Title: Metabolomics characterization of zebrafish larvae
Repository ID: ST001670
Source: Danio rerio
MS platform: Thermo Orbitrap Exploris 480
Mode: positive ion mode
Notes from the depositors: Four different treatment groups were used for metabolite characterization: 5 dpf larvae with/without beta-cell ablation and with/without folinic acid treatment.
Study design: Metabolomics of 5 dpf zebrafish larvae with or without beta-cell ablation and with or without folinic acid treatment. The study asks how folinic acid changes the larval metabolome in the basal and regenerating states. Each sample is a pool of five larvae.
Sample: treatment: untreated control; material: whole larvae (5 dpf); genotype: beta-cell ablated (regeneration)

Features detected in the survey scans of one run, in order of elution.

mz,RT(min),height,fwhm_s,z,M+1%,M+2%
870.564,3.19,8.2e4,19,1,59,-
678.471,3.21,1.4e5,25,1,38,-
420.405,3.21,1.4e5,14,1,31,-
732.482,3.21,1.1e5,14,1,39,-
406.389,3.21,8.3e4,19,-,-,-
628.195,3.22,1.7e5,17,-,-,-
469.400,3.22,1.6e5,22,-,-,-
397.329,3.22,1.4e5,12,-,-,-
864.575,3.23,4.4e5,24,1,55,19
840.570,3.23,1.4e5,42,-,-,-
277.105,3.23,1.4e5,20,-,-,-
116.071,3.23,8.6e4,38,-,-,-
241.184,3.27,9.8e4,19,-,-,-
148.039,3.28,1.7e5,36,-,-,-
841.577,3.28,8.0e4,23,-,-,-
282.117,3.31,1.3e5,28,-,-,-
226.165,3.33,3.4e5,19,1,12,-
145.097,3.33,1.4e5,9,-,-,-
108.056,3.34,6.8e5,38,-,-,-
794.596,3.34,1.1e5,20,1,42,-
830.557,3.34,1.0e5,12,1,61,-
87.625,3.34,8.1e4,9,-,-,-
261.131,3.36,7.6e5,18,1,10,-
443.385,3.36,5.5e5,21,1,32,-
284.207,3.36,5.0e5,21,1,17,-
114.066,3.36,3.4e5,161,-,-,-
327.201,3.36,2.9e5,36,-,-,-
454.389,3.36,2.8e5,14,1,27,-
177.112,3.36,2.6e5,24,-,-,-
414.358,3.36,2.4e5,15,-,-,-
494.442,3.36,2.2e5,13,-,-,-
270.191,3.36,2.1e5,21,-,-,-
305.157,3.36,2.0e5,22,-,-,-
899.599,3.36,1.9e5,12,-,-,-
233.079,3.36,1.9e5,21,-,-,-
346.332,3.36,1.7e5,25,-,-,-
247.166,3.36,1.5e5,28,-,-,-
538.468,3.36,1.3e5,13,1,33,-
872.580,3.36,1.3e5,16,-,-,-
252.109,3.36,1.1e5,45,-,-,-
371.228,3.36,1.0e5,38,-,-,-
112.051,3.36,9.5e4,43,-,-,-
582.494,3.36,9.5e4,8,-,-,-
129.066,3.36,9.3e4,21,-,-,-
246.243,3.36,9.0e4,16,-,-,-
455.371,3.36,8.7e4,21,-,-,-
680.482,3.36,7.6e4,34,-,-,-
393.286,3.38,4.1e5,3,-,-,-
376.260,3.38,4.0e5,3,-,-,-
898.595,3.40,3.4e5,13,-,-,-
471.416,3.40,2.7e5,10,1,31,-
605.551,3.40,1.7e5,18,-,-,-
664.456,3.40,1.4e5,16,1,52,-
87.625,3.40,9.5e4,6,-,-,-
856.547,3.40,9.4e4,13,1,71,-
762.491,3.40,8.9e4,12,1,53,-
800.522,3.41,1.3e5,14,-,-,-
776.507,3.41,1.3e5,12,-,-,-
442.389,3.41,8.2e4,11,-,-,-
196.154,3.44,1.4e5,16,-,-,-
569.315,3.44,7.5e4,6,-,-,-
137.047,3.45,8.5e4,25,-,-,-
203.139,3.48,1.4e5,17,-,-,-
882.609,3.48,9.3e4,19,1,51,-
596.371,3.48,8.8e4,13,-,-,-
222.062,3.48,7.7e4,22,-,-,-
790.560,3.49,7.2e5,21,1,45,14
456.405,3.49,6.3e5,10,1,31,-
101.071,3.49,3.0e5,3,-,-,-
145.097,3.49,1.3e5,3,-,-,-
746.498,3.49,1.2e5,12,-,-,-
706.507,3.49,8.8e4,32,-,-,-
87.625,3.49,8.5e4,20,-,-,-
182.139,3.49,8.3e4,14,-,-,-
122.071,3.49,8.2e4,9,-,-,-
143.081,3.49,7.4e4,18,-,-,-
118.086,3.51,6.3e5,55,1,5,-
173.078,3.51,6.1e5,18,-,-,-
433.389,3.51,4.5e5,12,1,27,-
89.060,3.51,3.7e5,21,-,-,-
216.087,3.51,3.0e5,21,-,-,-
638.338,3.51,2.7e5,16,1,43,-
621.311,3.51,2.2e5,15,1,41,-
590.322,3.51,2.1e5,14,1,33,-
449.802,3.51,2.1e5,10,-,-,-
183.149,3.51,2.0e5,24,-,-,-
133.086,3.51,2.0e5,23,-,-,-
464.387,3.51,1.8e5,10,1,41,-
228.179,3.51,1.7e5,26,-,-,-
572.371,3.51,1.7e5,11,-,-,-
185.038,3.51,1.2e5,14,-,-,-
318.181,3.51,1.1e5,18,-,-,-
666.369,3.51,1.1e5,12,1,52,-
247.094,3.51,1.0e5,43,-,-,-
598.387,3.51,9.0e4,10,-,-,-
279.144,3.51,8.9e4,10,-,-,-
866.623,3.51,7.6e4,29,-,-,-
125.071,3.51,7.4e4,41,-,-,-
121.076,3.52,8.3e4,16,-,-,-
480.345,3.56,4.8e5,11,1,27,-
190.097,3.56,4.4e5,32,-,-,-
571.359,3.56,3.7e5,16,-,-,-
244.081,3.56,2.8e5,10,-,-,-
184.073,3.56,1.7e5,16,-,-,-
194.057,3.56,1.6e5,21,-,-,-
267.157,3.56,1.5e5,8,-,-,-
364.100,3.57,1.2e5,19,-,-,-
590.381,3.58,9.5e4,11,-,-,-
450.303,3.60,1.6e5,10,-,-,-
393.286,3.60,1.2e5,5,-,-,-
376.260,3.60,1.1e5,5,-,-,-
349.183,3.60,7.8e4,3,-,-,-
421.799,3.62,7.8e4,12,-,-,-
548.371,3.70,4.8e5,11,1,31,-
466.330,3.70,4.2e5,6,1,23,-
79.021,3.70,2.3e5,16,-,-,-
452.313,3.70,1.6e5,6,-,-,-
412.794,3.70,1.4e5,3,2,73,-
746.570,3.70,1.3e5,12,-,-,-
464.314,3.70,9.5e4,11,-,-,-
534.356,3.70,7.9e4,6,-,-,-
502.293,3.70,7.6e4,3,-,-,-
224.092,3.71,7.0e5,15,1,11,-
544.339,3.71,6.2e5,16,1,27,-
546.355,3.71,4.1e5,3,1,26,-
536.371,3.71,3.6e5,7,1,34,-
784.491,3.71,2.4e5,14,1,42,-
188.103,3.71,2.4e5,25,-,-,-
399.786,3.71,2.2e5,3,2,49,-
803.542,3.71,2.1e5,29,-,-,-
813.684,3.71,2.0e5,3,1,52,29
508.457,3.71,2.0e5,10,-,-,-
787.668,3.71,1.9e5,6,-,-,-
182.081,3.71,1.8e5,10,-,-,-
519.326,3.71,1.6e5,14,-,-,-
528.309,3.71,1.6e5,8,1,35,-
798.565,3.71,1.5e5,3,1,42,-
500.277,3.71,1.5e5,19,-,-,-
852.594,3.71,1.4e5,7,-,-,-
94.729,3.71,1.4e5,4,-,-,-
824.579,3.71,1.2e5,10,1,51,-
524.423,3.71,1.1e5,10,-,-,-
408.791,3.71,1.1e5,8,-,-,-
734.537,3.71,9.6e4,3,-,-,-
206.067,3.71,9.5e4,33,-,-,-
425.801,3.71,9.0e4,4,-,-,-
186.058,3.71,8.9e4,40,-,-,-
850.595,3.71,7.5e4,5,-,-,-
578.418,3.77,7.4e5,10,1,35,-
717.061,3.77,7.4e5,14,-,-,-
709.073,3.77,6.9e5,13,-,-,-
538.387,3.77,5.3e5,10,1,26,-
719.058,3.77,3.4e5,14,-,-,-
179.040,3.77,1.3e5,12,-,-,-
340.047,3.77,1.2e5,13,-,-,-
756.518,3.77,1.1e5,11,1,48,-
496.278,3.77,1.1e5,11,-,-,-
496.302,3.78,2.2e5,6,-,-,-
721.055,3.79,1.1e5,13,-,-,-
94.045,3.79,8.5e4,7,-,-,-
285.047,3.79,7.6e4,12,-,-,-
338.050,3.80,1.7e5,13,-,-,-
874.073,3.80,8.0e4,13,1,88,93
508.376,3.81,1.6e5,10,1,25,-
202.073,3.81,8.3e4,6,-,-,-
518.323,3.82,6.1e5,13,-,-,-
177.043,3.82,1.6e5,12,-,-,-
707.076,3.82,1.6e5,13,-,-,-
494.359,3.82,1.5e5,10,-,-,-
484.436,3.82,1.4e5,15,1,34,-
714.065,3.82,1.4e5,12,-,-,-
740.522,3.82,1.3e5,10,1,35,-
506.324,3.82,1.2e5,12,1,41,-
94.841,3.82,1.2e5,7,-,-,-
716.062,3.82,1.0e5,13,-,-,-
574.318,3.82,1.0e5,9,-,-,-
548.335,3.82,8.4e4,10,-,-,-
872.076,3.83,7.9e4,10,-,-,-
873.075,3.83,7.8e4,12,-,-,-
510.391,3.88,1.3e5,10,-,-,-
212.092,3.91,1.0e5,10,-,-,-
422.807,3.91,9.8e4,5,2,64,-
188.128,3.93,2.0e5,19,-,-,-
435.815,3.93,7.3e4,5,-,-,-
504.306,3.94,2.6e5,8,1,23,-
341.305,3.94,1.1e5,7,1,33,-
252.073,3.95,6.2e5,29,-,-,-
345.087,3.95,5.1e5,10,1,20,-
606.450,3.95,4.9e5,7,1,32,9
139.050,3.95,4.8e5,9,-,-,-
94.729,3.95,4.6e5,18,-,-,-
165.064,3.95,4.1e5,14,-,-,-
802.538,3.95,4.0e5,25,-,-,-
223.096,3.95,3.9e5,25,-,-,-
234.062,3.95,3.2e5,30,-,-,-
170.118,3.95,2.9e5,18,-,-,-
94.841,3.95,2.3e5,18,-,-,-
580.434,3.95,2.2e5,7,1,44,-
463.128,3.95,2.2e5,13,1,29,-
221.092,3.95,2.0e5,29,-,-,-
